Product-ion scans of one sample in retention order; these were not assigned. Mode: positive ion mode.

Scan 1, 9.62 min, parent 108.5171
- 98.016 Th, 100
- 99.682 Th, 20

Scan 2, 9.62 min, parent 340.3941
- 77.027 Th, 4
- 184.886 Th, 33
- 190.902 Th, 71
- 221.916 Th, 27
- 252.057 Th, 4
- 270.852 Th, 37
- 294.866 Th, 48
- 301.975 Th, 24
- 302.826 Th, 26
- 316.139 Th, 14
- 340.393 Th, 100

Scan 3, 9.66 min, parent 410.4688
- 82.941 Th, 10
- 141.013 Th, 13
- 148.930 Th, 15
- 158.963 Th, 13
- 169.121 Th, 12
- 184.891 Th, 14
- 190.903 Th, 14
- 195.117 Th, 11
- 218.926 Th, 20
- 233.816 Th, 10
- 240.854 Th, 8
- 240.909 Th, 11
- 243.940 Th, 15
- 289.109 Th, 13
- 306.810 Th, 16
- 308.829 Th, 7
- 320.936 Th, 9
- 349.215 Th, 6
- 391.296 Th, 11
- 391.343 Th, 14
- 408.171 Th, 16
- 410.470 Th, 100

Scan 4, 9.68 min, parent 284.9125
- 80.948 Th, 100
- 82.943 Th, 32
- 211.013 Th, 28
- 212.876 Th, 38
- 215.886 Th, 35
- 218.159 Th, 12
- 218.926 Th, 24
- 226.952 Th, 24
- 233.895 Th, 27
- 238.893 Th, 23
- 261.899 Th, 55
- 279.924 Th, 14
- 283.227 Th, 38

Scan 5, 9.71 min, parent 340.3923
- 116.994 Th, 14
- 129.054 Th, 24
- 154.924 Th, 23
- 190.901 Th, 32
- 195.126 Th, 27
- 272.806 Th, 29
- 274.888 Th, 36
- 317.154 Th, 28
- 320.790 Th, 40
- 340.396 Th, 100

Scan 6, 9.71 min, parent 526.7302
- 95.088 Th, 39
- 129.986 Th, 31
- 184.897 Th, 42
- 188.906 Th, 30
- 190.899 Th, 100
- 191.901 Th, 27
- 197.222 Th, 28
- 199.779 Th, 28
- 226.953 Th, 41
- 227.968 Th, 26
- 284.811 Th, 29
- 296.812 Th, 28
- 298.864 Th, 40
- 340.844 Th, 26
- 342.771 Th, 52
- 434.719 Th, 26
- 443.731 Th, 25
- 479.409 Th, 26
- 481.749 Th, 28
- 511.360 Th, 28
- 524.370 Th, 43
- 524.414 Th, 25

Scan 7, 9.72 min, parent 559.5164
- 125.030 Th, 39
- 159.965 Th, 30
- 184.898 Th, 51
- 191.901 Th, 29
- 222.864 Th, 29
- 226.947 Th, 42
- 249.149 Th, 35
- 261.113 Th, 35
- 284.848 Th, 27
- 291.843 Th, 28
- 326.246 Th, 33
- 335.223 Th, 38
- 336.061 Th, 35
- 342.771 Th, 27
- 345.773 Th, 33
- 354.806 Th, 37
- 421.786 Th, 28
- 422.787 Th, 29
- 446.718 Th, 26
- 557.349 Th, 25
- 557.438 Th, 26
- 559.517 Th, 100

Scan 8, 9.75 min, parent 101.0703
- 97.213 Th, 3
- 101.071 Th, 100

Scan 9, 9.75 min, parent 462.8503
- 90.974 Th, 40
- 107.968 Th, 23
- 125.132 Th, 30
- 145.119 Th, 17
- 158.965 Th, 27
- 178.987 Th, 19
- 183.211 Th, 21
- 220.910 Th, 19
- 224.121 Th, 29
- 225.884 Th, 17
- 226.953 Th, 100
- 281.897 Th, 20
- 282.812 Th, 14
- 293.867 Th, 17
- 294.856 Th, 21
- 294.938 Th, 19
- 297.079 Th, 19
- 298.033 Th, 21
- 298.864 Th, 19
- 347.792 Th, 17
- 395.040 Th, 15
- 428.989 Th, 23

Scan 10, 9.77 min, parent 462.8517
- 108.951 Th, 33
- 127.148 Th, 32
- 158.963 Th, 32
- 158.983 Th, 24
- 176.953 Th, 24
- 182.896 Th, 30
- 184.883 Th, 17
- 195.120 Th, 20
- 200.950 Th, 21
- 213.010 Th, 31
- 226.951 Th, 100
- 239.144 Th, 21
- 256.960 Th, 20
- 263.128 Th, 18
- 292.016 Th, 24
- 295.092 Th, 21
- 296.860 Th, 26
- 352.798 Th, 18
- 387.126 Th, 22
- 417.826 Th, 19
- 423.040 Th, 18
- 447.420 Th, 25

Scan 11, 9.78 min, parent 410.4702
- 107.970 Th, 14
- 108.046 Th, 12
- 151.085 Th, 21
- 175.957 Th, 28
- 177.109 Th, 12
- 184.891 Th, 19
- 190.915 Th, 15
- 216.915 Th, 16
- 240.906 Th, 19
- 258.978 Th, 12
- 274.147 Th, 20
- 285.819 Th, 12
- 338.335 Th, 17
- 342.788 Th, 26
- 364.313 Th, 13
- 371.165 Th, 19
- 372.736 Th, 16
- 391.339 Th, 10
- 397.791 Th, 20
- 408.355 Th, 13
- 410.470 Th, 100

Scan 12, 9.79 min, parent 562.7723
- 134.970 Th, 44
- 158.964 Th, 100
- 184.891 Th, 43
- 190.902 Th, 48
- 191.904 Th, 38
- 226.954 Th, 37
- 297.826 Th, 37
- 326.868 Th, 44
- 327.259 Th, 43
- 352.803 Th, 45
- 368.800 Th, 40
- 368.842 Th, 32
- 369.905 Th, 34
- 397.747 Th, 36
- 399.172 Th, 32
- 420.317 Th, 45
- 426.834 Th, 37
- 430.923 Th, 43
- 449.799 Th, 41
- 473.732 Th, 35
- 516.908 Th, 32
- 560.381 Th, 43

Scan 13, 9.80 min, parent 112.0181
- 88.009 Th, 77
- 90.094 Th, 35
- 92.004 Th, 86
- 97.011 Th, 61
- 98.010 Th, 78
- 99.005 Th, 74
- 100.014 Th, 68
- 109.017 Th, 74
- 110.018 Th, 100

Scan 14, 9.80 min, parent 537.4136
- 140.072 Th, 10
- 232.899 Th, 11
- 249.862 Th, 10
- 252.881 Th, 9
- 257.999 Th, 9
- 264.270 Th, 9
- 282.280 Th, 10
- 299.248 Th, 13
- 303.822 Th, 11
- 326.000 Th, 9
- 336.830 Th, 10
- 345.240 Th, 10
- 347.816 Th, 10
- 359.027 Th, 13
- 371.165 Th, 12
- 402.715 Th, 9
- 444.728 Th, 9
- 454.859 Th, 11
- 467.311 Th, 11
- 523.401 Th, 13
- 535.794 Th, 12
- 537.412 Th, 100

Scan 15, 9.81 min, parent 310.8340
- 90.975 Th, 43
- 105.069 Th, 37
- 184.886 Th, 42
- 185.885 Th, 52
- 240.903 Th, 41
- 255.124 Th, 62
- 282.839 Th, 43
- 288.858 Th, 33
- 289.108 Th, 39
- 294.173 Th, 59
- 309.137 Th, 100

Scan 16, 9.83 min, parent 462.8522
- 90.978 Th, 62
- 107.972 Th, 43
- 113.130 Th, 51
- 158.964 Th, 92
- 183.211 Th, 48
- 184.887 Th, 38
- 190.019 Th, 53
- 226.948 Th, 100
- 249.086 Th, 52
- 263.173 Th, 43
- 265.189 Th, 50
- 266.194 Th, 39
- 294.948 Th, 31
- 295.122 Th, 42
- 296.870 Th, 36
- 297.042 Th, 31
- 297.333 Th, 45
- 346.790 Th, 45
- 391.150 Th, 42
- 396.995 Th, 49
- 415.773 Th, 35
- 441.774 Th, 31

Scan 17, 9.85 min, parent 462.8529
- 90.984 Th, 26
- 140.073 Th, 26
- 158.962 Th, 59
- 177.112 Th, 14
- 190.017 Th, 21
- 226.953 Th, 100
- 333.863 Th, 27
- 349.896 Th, 20
- 352.814 Th, 28
- 394.772 Th, 17
- 439.829 Th, 23
- 447.403 Th, 19
- 461.182 Th, 20

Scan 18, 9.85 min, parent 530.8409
- 136.018 Th, 30
- 158.962 Th, 28
- 184.886 Th, 42
- 192.899 Th, 32
- 211.996 Th, 44
- 215.008 Th, 58
- 216.933 Th, 35
- 226.952 Th, 100
- 234.896 Th, 22
- 236.988 Th, 26
- 260.959 Th, 34
- 286.815 Th, 26
- 302.155 Th, 37
- 303.830 Th, 25
- 344.783 Th, 35
- 362.930 Th, 25
- 392.784 Th, 29
- 396.785 Th, 33
- 405.845 Th, 28
- 455.768 Th, 38
- 462.772 Th, 22
- 487.377 Th, 25

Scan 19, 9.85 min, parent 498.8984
- 90.973 Th, 32
- 107.968 Th, 42
- 138.906 Th, 29
- 158.964 Th, 100
- 159.962 Th, 44
- 166.087 Th, 63
- 168.928 Th, 45
- 184.889 Th, 71
- 190.900 Th, 34
- 208.907 Th, 35
- 216.921 Th, 42
- 226.948 Th, 46
- 276.152 Th, 50
- 276.856 Th, 41
- 294.880 Th, 42
- 294.940 Th, 37
- 327.871 Th, 31
- 362.929 Th, 49
- 413.272 Th, 33
- 454.860 Th, 34
- 456.808 Th, 46
- 496.384 Th, 38

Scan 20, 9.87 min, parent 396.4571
- 90.975 Th, 3
- 157.960 Th, 5
- 158.958 Th, 8
- 169.051 Th, 5
- 184.893 Th, 5
- 184.921 Th, 6
- 190.903 Th, 4
- 208.918 Th, 4
- 226.948 Th, 10
- 227.896 Th, 5
- 230.889 Th, 4
- 254.135 Th, 5
- 284.811 Th, 3
- 310.887 Th, 5
- 323.094 Th, 7
- 328.123 Th, 4
- 329.912 Th, 4
- 352.801 Th, 6
- 388.959 Th, 5
- 394.274 Th, 4
- 394.351 Th, 12
- 396.455 Th, 100

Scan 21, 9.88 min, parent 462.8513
- 90.975 Th, 30
- 113.137 Th, 60
- 158.968 Th, 100
- 170.959 Th, 43
- 177.122 Th, 49
- 185.885 Th, 41
- 200.959 Th, 46
- 226.952 Th, 45
- 252.874 Th, 55
- 256.970 Th, 40
- 278.821 Th, 43
- 283.203 Th, 50
- 284.817 Th, 39
- 294.928 Th, 38
- 296.870 Th, 49
- 296.894 Th, 32
- 316.835 Th, 46
- 326.864 Th, 41
- 430.279 Th, 31
- 437.056 Th, 33
- 461.259 Th, 37
- 461.301 Th, 58

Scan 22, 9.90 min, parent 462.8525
- 82.943 Th, 36
- 82.992 Th, 6
- 90.977 Th, 31
- 136.127 Th, 36
- 141.164 Th, 32
- 158.964 Th, 42
- 208.910 Th, 35
- 226.953 Th, 100
- 245.205 Th, 4
- 263.177 Th, 32
- 265.186 Th, 48
- 266.856 Th, 27
- 296.860 Th, 29
- 326.879 Th, 29
- 346.901 Th, 39
- 374.865 Th, 24
- 387.123 Th, 36
- 394.883 Th, 25
- 420.379 Th, 23
- 445.064 Th, 14
- 449.222 Th, 31
- 461.246 Th, 29

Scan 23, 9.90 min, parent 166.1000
- 117.944 Th, 54
- 124.086 Th, 100
- 135.009 Th, 57
- 148.087 Th, 47
- 149.093 Th, 40

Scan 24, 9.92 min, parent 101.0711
- 100.507 Th, 30
- 100.747 Th, 15
- 101.070 Th, 100
- 101.111 Th, 6
- 101.135 Th, 10

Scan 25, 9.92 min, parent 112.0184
- 88.006 Th, 50
- 97.008 Th, 100
- 100.014 Th, 57
- 100.100 Th, 19
- 107.011 Th, 36
- 110.013 Th, 58

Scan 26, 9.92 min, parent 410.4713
- 90.972 Th, 21
- 107.964 Th, 15
- 115.116 Th, 25
- 158.971 Th, 27
- 211.972 Th, 17
- 240.915 Th, 12
- 268.847 Th, 13
- 280.217 Th, 19
- 298.242 Th, 17
- 310.099 Th, 28
- 313.854 Th, 19
- 341.263 Th, 20
- 358.813 Th, 12
- 368.217 Th, 15
- 369.198 Th, 26
- 393.260 Th, 10
- 408.235 Th, 22
- 410.473 Th, 100

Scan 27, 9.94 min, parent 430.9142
- 90.975 Th, 35
- 117.125 Th, 12
- 158.962 Th, 40
- 158.996 Th, 16
- 210.118 Th, 20
- 226.952 Th, 100
- 226.985 Th, 19
- 227.959 Th, 26
- 228.999 Th, 9
- 251.861 Th, 16
- 285.130 Th, 18
- 294.935 Th, 11
- 296.856 Th, 10
- 320.868 Th, 15
- 360.846 Th, 9
- 362.939 Th, 13
- 365.224 Th, 17
- 371.198 Th, 9
- 373.189 Th, 11
- 412.201 Th, 9
- 428.331 Th, 9
- 429.125 Th, 10

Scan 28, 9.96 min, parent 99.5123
- 78.997 Th, 6
- 79.016 Th, 21
- 83.997 Th, 8
- 88.004 Th, 32
- 88.022 Th, 51
- 89.000 Th, 17
- 90.004 Th, 7
- 96.011 Th, 8
- 96.980 Th, 6
- 97.009 Th, 100
- 97.029 Th, 25
- 98.006 Th, 36

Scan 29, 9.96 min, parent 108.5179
- 89.010 Th, 7
- 89.922 Th, 6
- 89.960 Th, 4
- 90.045 Th, 6
- 95.009 Th, 8
- 96.008 Th, 10
- 97.135 Th, 7
- 98.013 Th, 100
- 98.094 Th, 5
- 98.963 Th, 6
- 100.013 Th, 7

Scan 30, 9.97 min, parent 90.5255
- 79.017 Th, 24
- 87.001 Th, 6
- 87.929 Th, 5
- 88.022 Th, 100
- 89.005 Th, 4

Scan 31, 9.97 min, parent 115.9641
- 92.002 Th, 37
- 95.898 Th, 72
- 97.993 Th, 45
- 98.042 Th, 5
- 98.965 Th, 65
- 106.016 Th, 77
- 114.022 Th, 65
- 115.965 Th, 100

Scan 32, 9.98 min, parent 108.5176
- 74.997 Th, 11
- 86.005 Th, 23
- 87.004 Th, 100
- 88.024 Th, 13
- 89.961 Th, 21
- 90.946 Th, 20
- 96.008 Th, 53
- 97.007 Th, 9
- 98.014 Th, 48
- 105.947 Th, 9
- 106.014 Th, 10

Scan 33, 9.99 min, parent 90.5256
- 78.893 Th, 7
- 79.017 Th, 26
- 87.005 Th, 16
- 88.006 Th, 23
- 88.022 Th, 100
- 88.112 Th, 5
- 89.003 Th, 7
- 89.023 Th, 7

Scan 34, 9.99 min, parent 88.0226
- 77.993 Th, 43
- 81.936 Th, 65
- 86.005 Th, 93
- 88.022 Th, 100

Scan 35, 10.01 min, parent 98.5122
- 77.998 Th, 13
- 79.016 Th, 7
- 81.018 Th, 3
- 86.004 Th, 5
- 87.004 Th, 100
- 88.007 Th, 3
- 88.025 Th, 12
- 95.012 Th, 6
- 96.009 Th, 69
- 97.009 Th, 22

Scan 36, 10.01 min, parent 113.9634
- 90.948 Th, 11
- 95.972 Th, 10
- 99.006 Th, 9
- 99.024 Th, 12
- 101.004 Th, 12
- 102.007 Th, 12
- 108.013 Th, 12
- 108.959 Th, 11
- 110.956 Th, 5
- 111.016 Th, 15
- 113.963 Th, 100

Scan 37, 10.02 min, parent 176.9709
- 84.957 Th, 13
- 97.970 Th, 19
- 106.990 Th, 13
- 113.964 Th, 18
- 114.966 Th, 14
- 115.980 Th, 16
- 117.933 Th, 19
- 118.935 Th, 12
- 125.962 Th, 26
- 128.949 Th, 73
- 129.951 Th, 14
- 131.970 Th, 11
- 131.990 Th, 13
- 135.945 Th, 29
- 141.959 Th, 44
- 145.944 Th, 12
- 146.962 Th, 31
- 153.957 Th, 16
- 153.977 Th, 12
- 158.962 Th, 78
- 159.969 Th, 79
- 176.974 Th, 100

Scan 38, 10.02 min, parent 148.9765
- 89.938 Th, 35
- 97.969 Th, 17
- 98.960 Th, 37
- 107.949 Th, 27
- 112.957 Th, 53
- 113.963 Th, 52
- 115.975 Th, 16
- 116.026 Th, 14
- 116.978 Th, 30
- 117.009 Th, 18
- 118.041 Th, 15
- 122.016 Th, 15
- 125.959 Th, 26
- 127.963 Th, 15
- 128.954 Th, 20
- 129.958 Th, 28
- 130.965 Th, 44
- 131.931 Th, 19
- 131.970 Th, 44
- 134.986 Th, 17
- 145.969 Th, 34
- 148.978 Th, 100

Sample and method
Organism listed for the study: Homo sapiens
MS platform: maXis
Preparation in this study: Products extracted in 50:50 ethanol/water, dried, resuspended with internal standards (fluconazole, amitriptyline); UPLC C18 column, maXis Q-TOF, positive ESI, data-dependent MS/MS, m/z 80-2000.
This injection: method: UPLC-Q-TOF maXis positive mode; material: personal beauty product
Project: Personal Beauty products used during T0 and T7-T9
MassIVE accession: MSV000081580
